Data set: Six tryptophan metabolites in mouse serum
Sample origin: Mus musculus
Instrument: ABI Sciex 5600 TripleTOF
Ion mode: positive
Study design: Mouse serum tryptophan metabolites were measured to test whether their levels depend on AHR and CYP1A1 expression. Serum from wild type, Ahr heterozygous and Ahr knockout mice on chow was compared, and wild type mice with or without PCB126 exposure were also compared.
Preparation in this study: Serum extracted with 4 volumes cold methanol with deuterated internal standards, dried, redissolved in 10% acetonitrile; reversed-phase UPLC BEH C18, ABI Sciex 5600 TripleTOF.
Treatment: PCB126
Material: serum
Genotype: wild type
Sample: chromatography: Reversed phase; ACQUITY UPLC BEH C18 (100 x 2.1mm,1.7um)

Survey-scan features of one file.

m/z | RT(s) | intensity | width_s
410.284 | 960 | 4.4e2 | 17
374.224 | 960 | 4.2e2 | 31
293.282 | 962 | 1.3e3 | 14
454.303 | 965 | 1.8e3 | 19
309.131 | 965 | 1.8e3 | 135
395.266 | 965 | 1.7e3 | 14
523.357 | 965 | 1.7e3 | 14
447.294 | 965 | 1.4e3 | 19
868.542 | 965 | 7.7e2 | 26
90.507 | 965 | 6.5e2 | 62
382.276 | 965 | 6.3e2 | 119
226.181 | 965 | 5.9e2 | 62
197.078 | 965 | 5.5e2 | 31
369.352 | 967 | 1.5e3 | 176
373.221 | 967 | 1.1e3 | 67
108.080 | 967 | 6.8e2 | 183
429.318 | 969 | 1.2e3 | 19
468.389 | 969 | 1.0e3 | 10
352.232 | 969 | 4.1e2 | 45
281.247 | 969 | 3.3e2 | 17
385.294 | 972 | 1.1e3 | 17
363.312 | 972 | 8.0e2 | 12
137.964 | 972 | 3.7e2 | 38
866.575 | 972 | 3.4e2 | 40
703.503 | 972 | 3.4e2 | 12
497.344 | 974 | 1.8e3 | 21
341.179 | 974 | 1.7e3 | 14
383.331 | 974 | 1.5e3 | 10
585.272 | 974 | 1.4e3 | 12
518.319 | 974 | 1.2e3 | 12
470.332 | 974 | 9.1e2 | 26
365.321 | 974 | 8.7e2 | 12
521.341 | 974 | 8.0e2 | 29
343.177 | 974 | 6.8e2 | 17
348.202 | 974 | 6.7e2 | 55
265.253 | 974 | 6.7e2 | 26
674.291 | 974 | 6.3e2 | 24
542.322 | 974 | 6.2e2 | 24
319.227 | 974 | 4.8e2 | 33
388.251 | 974 | 4.3e2 | 55
659.294 | 974 | 3.8e2 | 33
304.656 | 977 | 1.6e3 | 10
586.276 | 977 | 9.3e2 | 10
467.322 | 977 | 6.7e2 | 14
299.146 | 977 | 5.6e2 | 17
423.258 | 979 | 9.1e2 | 14
634.481 | 979 | 8.9e2 | 26
544.339 | 979 | 8.1e2 | 24
483.349 | 979 | 6.6e2 | 17
600.434 | 979 | 6.1e2 | 55
341.307 | 979 | 5.6e2 | 17
377.322 | 979 | 5.4e2 | 14
438.382 | 979 | 4.7e2 | 24
501.383 | 979 | 4.2e2 | 36
498.330 | 979 | 3.7e2 | 17
141.958 | 979 | 3.6e2 | 59
377.267 | 981 | 1.8e3 | 10
492.417 | 981 | 6.3e2 | 14
376.317 | 981 | 6.2e2 | 10
384.294 | 981 | 4.3e2 | 24
263.237 | 984 | 1.4e3 | 10
569.394 | 984 | 5.9e2 | 12
333.151 | 986 | 1.1e3 | 14
453.305 | 986 | 8.7e2 | 140
476.307 | 986 | 6.5e2 | 50
383.185 | 986 | 4.9e2 | 38
313.143 | 986 | 4.7e2 | 59
457.352 | 986 | 4.4e2 | 36
98.000 | 986 | 4.1e2 | 69
530.363 | 986 | 4.0e2 | 19
354.249 | 986 | 3.8e2 | 45
324.201 | 986 | 3.7e2 | 26
447.345 | 986 | 3.6e2 | 21
398.186 | 986 | 3.5e2 | 17
337.229 | 988 | 6.7e2 | 33
622.410 | 988 | 6.6e2 | 12
879.550 | 988 | 6.6e2 | 21
371.205 | 988 | 6.1e2 | 43
791.561 | 988 | 5.9e2 | 21
602.418 | 988 | 5.6e2 | 10
267.161 | 988 | 5.0e2 | 26
903.546 | 988 | 4.6e2 | 10
865.566 | 988 | 4.0e2 | 31
333.208 | 988 | 3.3e2 | 19
116.071 | 988 | 3.2e2 | 59
284.295 | 988 | 3.0e2 | 38
606.395 | 988 | 2.7e2 | 29
469.292 | 991 | 1.0e3 | 10
415.223 | 991 | 7.1e2 | 17
868.533 | 991 | 6.8e2 | 45
489.306 | 991 | 6.3e2 | 19
459.257 | 991 | 6.1e2 | 19
441.301 | 991 | 5.9e2 | 43
279.181 | 991 | 5.3e2 | 40
440.320 | 991 | 4.8e2 | 29
487.357 | 991 | 4.4e2 | 33
279.094 | 991 | 4.2e2 | 21
310.134 | 991 | 3.7e2 | 29
386.350 | 991 | 3.5e2 | 14
123.096 | 991 | 3.2e2 | 19
223.988 | 991 | 3.1e2 | 67
614.413 | 991 | 2.9e2 | 43
871.547 | 991 | 2.9e2 | 19
135.926 | 991 | 2.7e2 | 14
283.264 | 993 | 1.8e3 | 33
778.537 | 993 | 3.9e2 | 19
540.395 | 996 | 1.7e3 | 24
490.327 | 996 | 1.2e3 | 10
649.420 | 996 | 5.1e2 | 10
455.311 | 996 | 5.1e2 | 21
304.176 | 996 | 4.7e2 | 43
717.552 | 996 | 3.6e2 | 21
293.196 | 998 | 7.5e2 | 14
312.326 | 998 | 6.8e2 | 24
569.388 | 998 | 6.1e2 | 21
624.447 | 998 | 4.2e2 | 19
429.248 | 1000 | 3.0e2 | 21
427.324 | 1003 | 7.0e2 | 19
478.329 | 1003 | 6.0e2 | 83
431.390 | 1003 | 4.0e2 | 33
425.254 | 1003 | 3.0e2 | 17
367.334 | 1003 | 3.0e2 | 21
439.237 | 1005 | 1.6e3 | 10
197.119 | 1005 | 1.4e3 | 12
608.395 | 1005 | 1.0e3 | 14
281.247 | 1005 | 7.3e2 | 19
562.382 | 1005 | 6.3e2 | 19
818.555 | 1005 | 6.1e2 | 12
853.641 | 1005 | 4.8e2 | 17
325.163 | 1005 | 4.1e2 | 14
498.331 | 1005 | 3.1e2 | 29
369.266 | 1005 | 2.6e2 | 17
374.225 | 1005 | 2.5e2 | 19
326.306 | 1007 | 8.6e2 | 14
820.537 | 1007 | 7.2e2 | 31
348.289 | 1007 | 6.0e2 | 14
249.185 | 1007 | 5.3e2 | 21
598.384 | 1007 | 4.8e2 | 7
629.402 | 1007 | 3.5e2 | 19
809.571 | 1007 | 3.1e2 | 19
900.523 | 1010 | 5.0e2 | 26
591.370 | 1010 | 4.3e2 | 50
774.511 | 1010 | 4.1e2 | 21
433.286 | 1010 | 3.9e2 | 40
503.318 | 1010 | 3.6e2 | 36
506.358 | 1010 | 3.5e2 | 19
261.130 | 1010 | 2.8e2 | 19
274.172 | 1010 | 2.7e2 | 19
310.227 | 1010 | 2.6e2 | 26
753.538 | 1010 | 2.6e2 | 10
186.981 | 1010 | 2.5e2 | 38
339.227 | 1010 | 2.1e2 | 12
291.269 | 1012 | 1.3e3 | 17
327.233 | 1012 | 8.5e2 | 12
644.458 | 1012 | 5.1e2 | 24
381.352 | 1012 | 5.0e2 | 14
704.451 | 1012 | 4.9e2 | 26
575.411 | 1012 | 4.4e2 | 17
658.510 | 1012 | 4.1e2 | 12
390.263 | 1012 | 3.4e2 | 24
265.179 | 1012 | 3.3e2 | 10
373.183 | 1012 | 3.1e2 | 29
326.163 | 1015 | 1.7e3 | 10
333.239 | 1015 | 1.2e3 | 10
531.387 | 1015 | 8.9e2 | 17
267.162 | 1015 | 8.7e2 | 12
310.311 | 1015 | 6.4e2 | 26
619.430 | 1015 | 4.9e2 | 24
622.480 | 1015 | 4.8e2 | 29
421.232 | 1015 | 4.6e2 | 21
536.408 | 1017 | 9.8e2 | 12
350.326 | 1017 | 5.7e2 | 24
195.122 | 1017 | 2.4e2 | 12
377.327 | 1019 | 1.6e3 | 19
439.383 | 1019 | 1.6e3 | 21
570.458 | 1019 | 1.2e3 | 24
408.241 | 1019 | 1.0e3 | 19
614.484 | 1019 | 7.9e2 | 19
293.199 | 1019 | 5.8e2 | 26
320.166 | 1019 | 2.7e2 | 29
702.467 | 1022 | 8.4e2 | 10
465.377 | 1022 | 7.4e2 | 17
532.390 | 1022 | 6.4e2 | 12
337.226 | 1022 | 6.0e2 | 12
275.273 | 1022 | 4.9e2 | 21
128.961 | 1022 | 4.0e2 | 64
469.332 | 1022 | 3.9e2 | 21
397.265 | 1022 | 3.7e2 | 17
513.352 | 1022 | 3.6e2 | 12
387.200 | 1022 | 3.4e2 | 52
324.203 | 1022 | 3.4e2 | 29
255.231 | 1022 | 2.6e2 | 12
752.524 | 1024 | 6.6e2 | 36
622.408 | 1026 | 1.3e3 | 10
563.380 | 1026 | 1.2e3 | 12
676.457 | 1026 | 1.1e3 | 14
425.311 | 1026 | 1.0e3 | 154
792.565 | 1026 | 1.0e3 | 24
350.280 | 1026 | 9.1e2 | 12
568.341 | 1026 | 8.9e2 | 17
727.576 | 1026 | 8.8e2 | 26
395.356 | 1026 | 8.6e2 | 21
385.346 | 1026 | 8.5e2 | 59
432.281 | 1026 | 7.8e2 | 29
313.164 | 1026 | 6.5e2 | 55
903.539 | 1026 | 4.3e2 | 21
239.150 | 1026 | 4.2e2 | 24
319.164 | 1029 | 1.6e3 | 10
640.313 | 1029 | 1.6e3 | 7
335.127 | 1029 | 1.4e3 | 38
476.301 | 1029 | 1.3e3 | 12
413.265 | 1029 | 1.2e3 | 12
523.358 | 1029 | 1.2e3 | 21
219.174 | 1029 | 1.2e3 | 10
459.257 | 1029 | 1.1e3 | 12
584.389 | 1029 | 1.0e3 | 10
392.229 | 1029 | 8.8e2 | 178
500.380 | 1029 | 8.6e2 | 52
84.994 | 1029 | 7.4e2 | 259
145.955 | 1029 | 7.2e2 | 17
440.383 | 1029 | 6.4e2 | 12
184.986 | 1029 | 6.0e2 | 21
441.295 | 1029 | 5.6e2 | 38
854.536 | 1029 | 5.6e2 | 26
100.956 | 1029 | 5.6e2 | 128
310.133 | 1029 | 5.4e2 | 12
53.017 | 1029 | 5.4e2 | 17
327.179 | 1029 | 5.3e2 | 21
564.396 | 1029 | 4.4e2 | 24
283.174 | 1029 | 3.9e2 | 31
553.361 | 1031 | 8.1e2 | 17
488.484 | 1031 | 7.6e2 | 48
628.431 | 1031 | 7.0e2 | 19
756.552 | 1031 | 6.0e2 | 12
539.346 | 1031 | 5.7e2 | 14
364.759 | 1031 | 5.4e2 | 24
345.282 | 1031 | 5.3e2 | 36
452.395 | 1031 | 4.9e2 | 24
271.116 | 1034 | 3.3e2 | 88
382.163 | 1038 | 1.8e3 | 10
319.300 | 1038 | 1.5e3 | 17
352.223 | 1038 | 1.5e3 | 14
409.279 | 1038 | 1.3e3 | 19
521.341 | 1038 | 1.3e3 | 17
297.279 | 1038 | 1.3e3 | 29
512.346 | 1038 | 1.1e3 | 59
387.235 | 1038 | 9.7e2 | 33
343.173 | 1038 | 9.5e2 | 86
570.385 | 1038 | 9.0e2 | 33
184.058 | 1038 | 8.5e2 | 59
393.758 | 1038 | 8.3e2 | 40
425.169 | 1038 | 7.8e2 | 19
641.442 | 1038 | 7.7e2 | 24
535.401 | 1038 | 6.1e2 | 14
542.323 | 1038 | 6.0e2 | 14
371.208 | 1038 | 5.8e2 | 14
163.148 | 1038 | 5.3e2 | 12
371.352 | 1038 | 5.1e2 | 19
390.258 | 1038 | 4.5e2 | 24
469.331 | 1038 | 4.1e2 | 21
627.294 | 1041 | 1.8e3 | 12
431.262 | 1041 | 1.7e3 | 12
518.323 | 1041 | 1.7e3 | 14
371.103 | 1041 | 1.5e3 | 14
470.332 | 1041 | 1.4e3 | 12
243.121 | 1041 | 1.4e3 | 12
497.281 | 1041 | 1.3e3 | 10
124.087 | 1041 | 1.3e3 | 271
182.962 | 1041 | 1.3e3 | 216
441.208 | 1041 | 1.2e3 | 21
497.342 | 1041 | 1.2e3 | 19
419.311 | 1041 | 1.0e3 | 12
319.161 | 1041 | 1.0e3 | 29
357.188 | 1041 | 1.0e3 | 31
353.158 | 1041 | 1.0e3 | 124
445.277 | 1041 | 9.2e2 | 38
415.229 | 1041 | 8.9e2 | 29
384.298 | 1041 | 8.6e2 | 24
69.994 | 1041 | 7.9e2 | 14
563.444 | 1041 | 7.8e2 | 33
483.355 | 1041 | 7.5e2 | 102
392.287 | 1041 | 7.2e2 | 17
269.135 | 1041 | 7.2e2 | 17
310.225 | 1041 | 6.4e2 | 19
637.305 | 1041 | 5.5e2 | 31
149.022 | 1041 | 5.3e2 | 12
140.068 | 1041 | 5.2e2 | 86
902.543 | 1041 | 5.2e2 | 26
137.963 | 1041 | 3.9e2 | 52
118.086 | 1041 | 3.6e2 | 107
364.257 | 1043 | 1.2e3 | 40
844.536 | 1043 | 1.1e3 | 14
251.184 | 1043 | 1.1e3 | 26
394.755 | 1043 | 1.0e3 | 21
396.261 | 1043 | 8.5e2 | 124
544.340 | 1043 | 7.2e2 | 14
480.279 | 1043 | 6.4e2 | 31
370.355 | 1043 | 5.9e2 | 36
496.425 | 1043 | 5.1e2 | 19
122.964 | 1043 | 3.8e2 | 124
219.211 | 1045 | 1.8e3 | 10
354.174 | 1045 | 1.6e3 | 10
870.550 | 1045 | 1.0e3 | 21
345.287 | 1045 | 7.5e2 | 21
728.484 | 1045 | 6.4e2 | 14
432.207 | 1045 | 6.0e2 | 14
85.941 | 1045 | 5.2e2 | 204
267.269 | 1045 | 3.3e2 | 24
706.503 | 1048 | 1.4e3 | 7
395.359 | 1048 | 3.4e2 | 14
666.273 | 1053 | 4.0e2 | 14
84.960 | 1053 | 2.8e2 | 12
892.533 | 1053 | 2.6e2 | 10
605.299 | 1055 | 1.1e3 | 36
585.414 | 1055 | 7.8e2 | 29
432.273 | 1055 | 6.9e2 | 24
384.371 | 1055 | 6.7e2 | 36
553.404 | 1055 | 6.5e2 | 19
459.256 | 1055 | 5.5e2 | 14
587.415 | 1055 | 5.0e2 | 19
354.248 | 1055 | 4.7e2 | 17
491.372 | 1055 | 4.6e2 | 19
145.954 | 1055 | 4.2e2 | 14
158.961 | 1055 | 3.3e2 | 21
287.148 | 1055 | 2.9e2 | 14
381.299 | 1057 | 1.7e3 | 12
403.282 | 1057 | 1.3e3 | 12
623.308 | 1057 | 7.0e2 | 38
628.295 | 1057 | 7.0e2 | 26
413.267 | 1057 | 6.8e2 | 19
559.395 | 1057 | 3.9e2 | 10
321.240 | 1057 | 3.6e2 | 31
501.380 | 1057 | 3.4e2 | 12
125.962 | 1057 | 3.4e2 | 48
227.089 | 1057 | 2.9e2 | 12
645.300 | 1060 | 1.3e3 | 36
677.222 | 1060 | 6.2e2 | 36
679.224 | 1060 | 6.1e2 | 10
660.250 | 1060 | 4.3e2 | 12
361.799 | 1060 | 3.6e2 | 31
576.331 | 1062 | 1.6e3 | 10
484.350 | 1062 | 8.0e2 | 67
361.327 | 1064 | 1.1e3 | 21
429.325 | 1064 | 8.9e2 | 26
339.116 | 1064 | 7.1e2 | 36
568.340 | 1064 | 7.1e2 | 29
659.288 | 1064 | 5.8e2 | 52
864.552 | 1064 | 5.0e2 | 24
223.988 | 1064 | 3.9e2 | 43
411.231 | 1064 | 3.4e2 | 14
167.069 | 1064 | 2.8e2 | 17
721.584 | 1067 | 1.9e3 | 40
313.322 | 1067 | 1.9e3 | 10
313.273 | 1067 | 1.5e3 | 14
331.284 | 1067 | 1.4e3 | 10
361.296 | 1067 | 9.9e2 | 26
659.258 | 1067 | 8.3e2 | 21
480.281 | 1067 | 8.0e2 | 12
343.169 | 1067 | 6.7e2 | 12
339.616 | 1067 | 6.1e2 | 33
369.280 | 1067 | 5.9e2 | 21
422.293 | 1067 | 4.8e2 | 21
313.906 | 1067 | 4.4e2 | 50
460.259 | 1067 | 4.1e2 | 29
452.397 | 1067 | 4.0e2 | 36
211.132 | 1067 | 3.3e2 | 12
619.286 | 1069 | 1.5e3 | 45
337.276 | 1069 | 1.4e3 | 31
255.121 | 1069 | 7.3e2 | 74
454.301 | 1069 | 6.8e2 | 26
558.418 | 1069 | 6.7e2 | 31
352.237 | 1069 | 6.2e2 | 29
595.430 | 1069 | 6.0e2 | 31
468.322 | 1069 | 5.8e2 | 24
327.180 | 1069 | 5.7e2 | 26
533.325 | 1069 | 5.1e2 | 33
485.354 | 1069 | 5.0e2 | 19
99.969 | 1069 | 4.8e2 | 50
387.199 | 1069 | 4.8e2 | 24
138.974 | 1069 | 4.7e2 | 64
185.079 | 1069 | 3.4e2 | 36
140.995 | 1069 | 3.2e2 | 24
327.220 | 1072 | 1.6e3 | 10
512.468 | 1072 | 1.5e3 | 10
321.315 | 1072 | 1.5e3 | 26
464.387 | 1072 | 1.2e3 | 10
665.267 | 1072 | 9.0e2 | 33
442.336 | 1072 | 8.5e2 | 48
871.562 | 1072 | 7.0e2 | 17
432.276 | 1072 | 6.7e2 | 29
136.111 | 1072 | 4.7e2 | 83
585.402 | 1072 | 4.2e2 | 19
365.161 | 1072 | 4.2e2 | 10
641.262 | 1072 | 4.1e2 | 19
401.342 | 1074 | 1.5e3 | 19
330.129 | 1074 | 8.9e2 | 38
743.568 | 1074 | 6.6e2 | 26
221.152 | 1074 | 6.2e2 | 17
157.083 | 1074 | 5.2e2 | 33
447.346 | 1074 | 4.9e2 | 26
